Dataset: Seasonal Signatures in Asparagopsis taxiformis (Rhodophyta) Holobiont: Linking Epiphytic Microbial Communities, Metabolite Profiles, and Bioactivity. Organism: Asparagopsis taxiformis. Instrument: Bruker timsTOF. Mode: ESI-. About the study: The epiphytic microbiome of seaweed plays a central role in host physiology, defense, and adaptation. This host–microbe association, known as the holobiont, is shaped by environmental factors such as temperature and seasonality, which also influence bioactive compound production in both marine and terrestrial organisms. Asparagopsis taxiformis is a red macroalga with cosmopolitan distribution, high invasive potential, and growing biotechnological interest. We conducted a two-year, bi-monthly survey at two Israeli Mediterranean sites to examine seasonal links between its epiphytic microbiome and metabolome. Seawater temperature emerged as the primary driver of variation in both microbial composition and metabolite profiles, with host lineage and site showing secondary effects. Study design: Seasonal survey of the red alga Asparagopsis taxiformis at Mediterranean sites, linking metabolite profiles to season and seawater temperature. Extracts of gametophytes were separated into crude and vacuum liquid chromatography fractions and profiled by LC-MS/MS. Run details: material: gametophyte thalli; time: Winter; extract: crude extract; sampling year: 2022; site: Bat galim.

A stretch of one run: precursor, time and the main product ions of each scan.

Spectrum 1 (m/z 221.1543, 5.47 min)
1) 170.9210	345
2) 221.1540	999

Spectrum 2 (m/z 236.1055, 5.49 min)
1) 177.0920	999

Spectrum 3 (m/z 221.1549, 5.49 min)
1) 220.1468	292
2) 221.1541	999

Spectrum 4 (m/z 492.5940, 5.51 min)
1) 126.9058	999
2) 330.8784	633

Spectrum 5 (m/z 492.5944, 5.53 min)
1) 126.9081	999

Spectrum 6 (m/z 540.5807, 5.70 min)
1) 126.9053	999

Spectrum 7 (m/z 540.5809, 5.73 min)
1) 126.9045	999

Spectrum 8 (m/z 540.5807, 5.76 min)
1) 126.9047	999

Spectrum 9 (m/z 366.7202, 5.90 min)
1) 126.9056	999

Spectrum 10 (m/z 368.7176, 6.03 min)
1) 209.1552	999

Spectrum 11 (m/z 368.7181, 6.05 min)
1) 209.1568	999

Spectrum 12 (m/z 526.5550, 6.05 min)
1) 126.9044	999
2) 135.0651	392
3) 250.7526	480
4) 252.7502	607
5) 284.7926	764

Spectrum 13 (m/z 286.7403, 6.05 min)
1) 126.9053	999
2) 188.9391	518

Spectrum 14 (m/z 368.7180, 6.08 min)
1) 126.9054	999

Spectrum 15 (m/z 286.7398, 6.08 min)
1) 288.8833	999

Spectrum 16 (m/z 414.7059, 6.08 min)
1) 126.9064	999

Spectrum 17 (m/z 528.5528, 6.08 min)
1) 126.9036	999

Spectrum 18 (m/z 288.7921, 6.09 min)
1) 188.9395	999
2) 204.9150	779

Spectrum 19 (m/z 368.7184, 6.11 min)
1) 209.1523	999
2) 323.0227	890

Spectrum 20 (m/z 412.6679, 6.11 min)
1) 134.0365	999

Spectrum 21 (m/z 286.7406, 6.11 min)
1) 287.2223	999

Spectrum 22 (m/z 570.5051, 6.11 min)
1) 126.9054	965
2) 284.7449	359
3) 284.7961	405
4) 286.7414	231
5) 286.7943	462
6) 364.7219	458
7) 366.7204	497
8) 410.6697	691
9) 412.6665	999
10) 570.5081	221

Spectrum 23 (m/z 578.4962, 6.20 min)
1) 126.9058	58
2) 240.8318	37
3) 242.8317	48
4) 252.7521	553
5) 253.7543	41
6) 254.7497	999
7) 286.7400	36
8) 322.7404	49

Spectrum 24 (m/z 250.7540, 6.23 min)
1) 188.9381	999

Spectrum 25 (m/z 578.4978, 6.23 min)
1) 126.9044	130
2) 242.8324	50
3) 252.7525	520
4) 254.7491	999
5) 286.7378	33
6) 320.7409	74
7) 322.7403	88
8) 403.1473	34

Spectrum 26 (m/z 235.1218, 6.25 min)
1) 177.0940	914
2) 178.0936	463
3) 235.1218	999

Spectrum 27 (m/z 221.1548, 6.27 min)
1) 221.1562	999

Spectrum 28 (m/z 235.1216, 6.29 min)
1) 177.0940	999

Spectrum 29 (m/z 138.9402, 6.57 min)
1) 115.9205	999

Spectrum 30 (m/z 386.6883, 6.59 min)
1) 126.9048	999

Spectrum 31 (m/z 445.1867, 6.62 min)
1) 126.9042	999

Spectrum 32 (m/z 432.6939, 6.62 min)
1) 124.9236	999

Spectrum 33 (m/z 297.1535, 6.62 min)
1) 183.0114	316
2) 297.1537	999

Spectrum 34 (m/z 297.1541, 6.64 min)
1) 183.0109	243
2) 297.1524	999

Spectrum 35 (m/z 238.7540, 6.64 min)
1) 238.7533	999

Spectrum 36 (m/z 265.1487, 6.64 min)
1) 168.6576	307
2) 265.1460	999

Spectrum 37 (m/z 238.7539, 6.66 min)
1) 238.7532	999

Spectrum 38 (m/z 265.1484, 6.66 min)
1) 265.1481	999

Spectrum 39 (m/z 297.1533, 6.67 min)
1) 281.0300	133
2) 297.1551	999

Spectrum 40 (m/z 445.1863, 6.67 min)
1) 126.9054	999

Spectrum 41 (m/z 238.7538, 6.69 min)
1) 238.7539	999

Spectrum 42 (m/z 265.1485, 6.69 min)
1) 265.1468	999

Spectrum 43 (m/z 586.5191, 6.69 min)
1) 116.9280	156
2) 126.9049	999

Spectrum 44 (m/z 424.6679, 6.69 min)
1) 126.9061	999

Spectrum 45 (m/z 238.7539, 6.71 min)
1) 154.0651	487
2) 238.7527	999

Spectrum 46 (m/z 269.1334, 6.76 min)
1) 269.1348	999

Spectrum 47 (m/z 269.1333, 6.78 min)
1) 225.2249	999

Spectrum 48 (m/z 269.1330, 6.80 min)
1) 269.1306	999
2) 269.2132	837

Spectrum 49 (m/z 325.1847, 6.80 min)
1) 325.1839	999

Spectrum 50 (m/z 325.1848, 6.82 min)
1) 136.4471	101
2) 325.1855	999

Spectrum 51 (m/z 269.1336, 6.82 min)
1) 193.0560	999

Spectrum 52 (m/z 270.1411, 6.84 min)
1) 269.2175	535
2) 270.1297	647
3) 270.1407	999
4) 270.6307	703

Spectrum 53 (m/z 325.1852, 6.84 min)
1) 197.0299	128
2) 325.1862	999

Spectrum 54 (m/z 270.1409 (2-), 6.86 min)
1) 188.9400	93
2) 246.7602	43
3) 270.1408	999
4) 443.3209	192
5) 444.3212	65
6) 445.3140	44

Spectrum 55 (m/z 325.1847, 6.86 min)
1) 325.1838	999

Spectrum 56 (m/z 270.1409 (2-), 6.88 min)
1) 126.9131	26
2) 188.9408	51
3) 206.9485	34
4) 270.1406	999
5) 443.3197	193
6) 444.3230	48
7) 471.8474	26

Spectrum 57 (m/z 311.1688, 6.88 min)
1) 183.0108	90
2) 311.1683	999

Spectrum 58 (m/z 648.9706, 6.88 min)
1) 537.0435	380
2) 612.9849	387
3) 646.9691	317
4) 648.9727	999

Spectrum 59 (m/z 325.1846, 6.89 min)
1) 281.2284	68
2) 325.1847	999

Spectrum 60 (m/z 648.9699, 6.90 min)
1) 126.9050	944
2) 270.1404	354
3) 646.9744	590
4) 648.9675	999

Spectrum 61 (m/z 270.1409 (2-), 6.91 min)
1) 188.9370	120
2) 206.9516	70
3) 270.1408	999
4) 443.3170	106
5) 444.3215	88
6) 445.3181	63

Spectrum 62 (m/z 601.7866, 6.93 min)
1) 126.9073	999
2) 239.0328	912

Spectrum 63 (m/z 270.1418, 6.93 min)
1) 270.1424	999

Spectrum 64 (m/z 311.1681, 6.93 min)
1) 183.0114	79
2) 311.1677	999

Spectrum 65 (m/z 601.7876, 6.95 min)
1) 126.9064	999

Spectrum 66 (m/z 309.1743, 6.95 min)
1) 309.1743	999

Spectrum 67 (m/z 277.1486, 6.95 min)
1) 277.1516	999

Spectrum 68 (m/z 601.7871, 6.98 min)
1) 126.9057	999
2) 277.1519	450
3) 426.6512	308
4) 475.3418	325

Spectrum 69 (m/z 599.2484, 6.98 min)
1) 126.9063	999
2) 204.9761	528
3) 246.9870	500
4) 303.0176	394
5) 321.0295	471
6) 350.0817	365
7) 423.1760	653
8) 423.1895	557

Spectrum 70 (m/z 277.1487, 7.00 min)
1) 127.1144	728
2) 277.1486	999

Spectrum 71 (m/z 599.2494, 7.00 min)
1) 126.9056	999
2) 321.0218	504

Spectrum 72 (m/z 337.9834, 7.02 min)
1) 175.1154	506
2) 277.1501	999
3) 277.1867	519

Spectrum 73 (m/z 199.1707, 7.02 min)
1) 199.1673	999
2) 199.1727	788

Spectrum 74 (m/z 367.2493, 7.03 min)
1) 335.2203	551
2) 367.2502	999

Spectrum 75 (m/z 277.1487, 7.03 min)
1) 277.1477	999

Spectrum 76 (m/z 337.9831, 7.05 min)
1) 277.1511	999

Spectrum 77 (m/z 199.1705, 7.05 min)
1) 199.1692	999

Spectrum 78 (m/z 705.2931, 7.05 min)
1) 126.9047	999
2) 705.2956	584

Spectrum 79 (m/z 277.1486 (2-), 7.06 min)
1) 217.1069	26
2) 221.0698	25
3) 275.1882	24
4) 277.1488	999
5) 457.3339	117
6) 458.3353	50

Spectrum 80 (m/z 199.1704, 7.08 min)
1) 199.1712	999

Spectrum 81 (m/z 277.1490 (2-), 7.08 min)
1) 239.2039	26
2) 277.1488	999
3) 278.6517	36
4) 279.1547	42
5) 457.3365	122
6) 458.3356	38
7) 458.3443	40
8) 459.3297	37

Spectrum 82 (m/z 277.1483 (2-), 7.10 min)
1) 274.1832	97
2) 277.1490	999
3) 278.6569	44
4) 457.3323	99

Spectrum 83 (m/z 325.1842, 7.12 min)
1) 183.0110	134
2) 325.1832	999

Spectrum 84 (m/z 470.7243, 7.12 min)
1) 126.9052	999
2) 325.1793	222
3) 470.7210	978

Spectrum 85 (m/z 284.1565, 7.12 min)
1) 284.1564	886
2) 284.6549	999

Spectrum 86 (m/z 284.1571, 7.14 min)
1) 284.1596	999

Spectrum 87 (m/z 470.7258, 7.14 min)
1) 126.9046	775
2) 470.7253	999

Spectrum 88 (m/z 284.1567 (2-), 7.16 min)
1) 183.1753	44
2) 241.2189	64
3) 284.1568	999
4) 287.2243	368
5) 508.2040	46

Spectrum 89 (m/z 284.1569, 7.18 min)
1) 284.1558	999

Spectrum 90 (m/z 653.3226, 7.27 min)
1) 126.9062	128
2) 653.3206	999

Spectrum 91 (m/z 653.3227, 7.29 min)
1) 126.9053	645
2) 653.3185	999

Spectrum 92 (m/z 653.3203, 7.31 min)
1) 126.9051	942
2) 653.3233	999

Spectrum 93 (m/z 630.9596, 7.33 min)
1) 126.9055	999
2) 187.0614	375

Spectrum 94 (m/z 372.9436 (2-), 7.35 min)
1) 114.9265	999
2) 116.9235	332
3) 521.0346	66
4) 555.0140	60
5) 557.0105	88
6) 592.9872	76
7) 594.9821	75
8) 628.9642	93
9) 630.9558	65
10) 632.9545	55

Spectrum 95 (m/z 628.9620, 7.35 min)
1) 126.9049	999
2) 628.9536	211

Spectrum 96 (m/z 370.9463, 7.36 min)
1) 114.9263	999
2) 116.9233	105

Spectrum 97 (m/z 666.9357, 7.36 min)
1) 126.9053	999
2) 315.9519	218
3) 626.9567	223
4) 628.9659	478
5) 629.9523	303
6) 629.9696	255
7) 630.9597	712
8) 631.9609	223
9) 632.9506	223

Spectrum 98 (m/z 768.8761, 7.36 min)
1) 126.9045	505
2) 628.9583	494
3) 629.9674	393
4) 630.9602	999
5) 632.9535	331
6) 686.9171	258
7) 688.9203	505
8) 689.9217	281
9) 690.9175	314

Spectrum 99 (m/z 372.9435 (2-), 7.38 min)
1) 114.9264	999
2) 116.9233	430
3) 521.0308	79
4) 555.0111	67
5) 557.0049	59
6) 590.9909	53
7) 592.9852	55
8) 594.9832	63
9) 628.9571	54
10) 630.9589	94

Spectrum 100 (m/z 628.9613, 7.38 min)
1) 126.9060	999

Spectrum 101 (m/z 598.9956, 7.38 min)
1) 126.9068	135
2) 489.0716	135
3) 491.0652	100
4) 525.0469	146
5) 527.0445	213
6) 561.0258	132
7) 563.0211	358
8) 565.0127	235
9) 597.0009	122
10) 598.9951	999

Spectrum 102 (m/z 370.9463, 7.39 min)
1) 114.9260	999
2) 116.9232	240
3) 196.0484	70

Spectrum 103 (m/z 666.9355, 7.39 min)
1) 126.9046	999
2) 628.9561	239
3) 630.9586	153
4) 631.9633	157

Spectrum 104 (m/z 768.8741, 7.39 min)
1) 126.9050	999
2) 277.1469	258
3) 628.9647	450
4) 630.9567	944
5) 631.9677	307
6) 632.9567	236
7) 634.9479	225
8) 670.9297	263
9) 688.9230	263
10) 690.9086	220

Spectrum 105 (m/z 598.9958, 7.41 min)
1) 126.9043	146
2) 126.9351	151
3) 491.0662	229
4) 525.0450	232
5) 527.0428	312
6) 561.0262	227
7) 563.0164	579
8) 565.0131	192
9) 596.9990	272
10) 598.9969	999

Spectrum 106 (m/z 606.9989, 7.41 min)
1) 126.9053	999

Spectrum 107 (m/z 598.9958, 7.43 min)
1) 126.9040	143
2) 453.0906	155
3) 489.0702	143
4) 527.0432	346
5) 561.0228	166
6) 563.0209	793
7) 564.0212	216
8) 565.0155	193
9) 596.9984	372
10) 598.9970	999

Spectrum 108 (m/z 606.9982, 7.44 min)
1) 126.9052	999

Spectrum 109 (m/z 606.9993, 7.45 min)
1) 126.9049	999

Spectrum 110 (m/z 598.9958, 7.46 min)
1) 126.9039	397
2) 337.1522	231
3) 491.0625	224
4) 527.0396	220
5) 527.0581	208
6) 561.0660	289
7) 563.0237	490
8) 565.0132	208
9) 597.0003	478
10) 598.9961	999

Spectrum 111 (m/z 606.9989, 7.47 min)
1) 126.9052	999

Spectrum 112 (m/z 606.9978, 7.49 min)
1) 126.9052	999

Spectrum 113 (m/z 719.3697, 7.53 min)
1) 126.9047	999
2) 719.3656	596

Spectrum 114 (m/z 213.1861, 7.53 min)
1) 213.1841	999

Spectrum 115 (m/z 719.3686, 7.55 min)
1) 126.9044	801
2) 194.0909	222
3) 719.3724	999

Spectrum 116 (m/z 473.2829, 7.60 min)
1) 126.9047	139
2) 473.2836	999

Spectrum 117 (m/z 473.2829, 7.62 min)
1) 126.9037	612
2) 473.2787	999

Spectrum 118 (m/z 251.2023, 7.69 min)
1) 251.2008	999
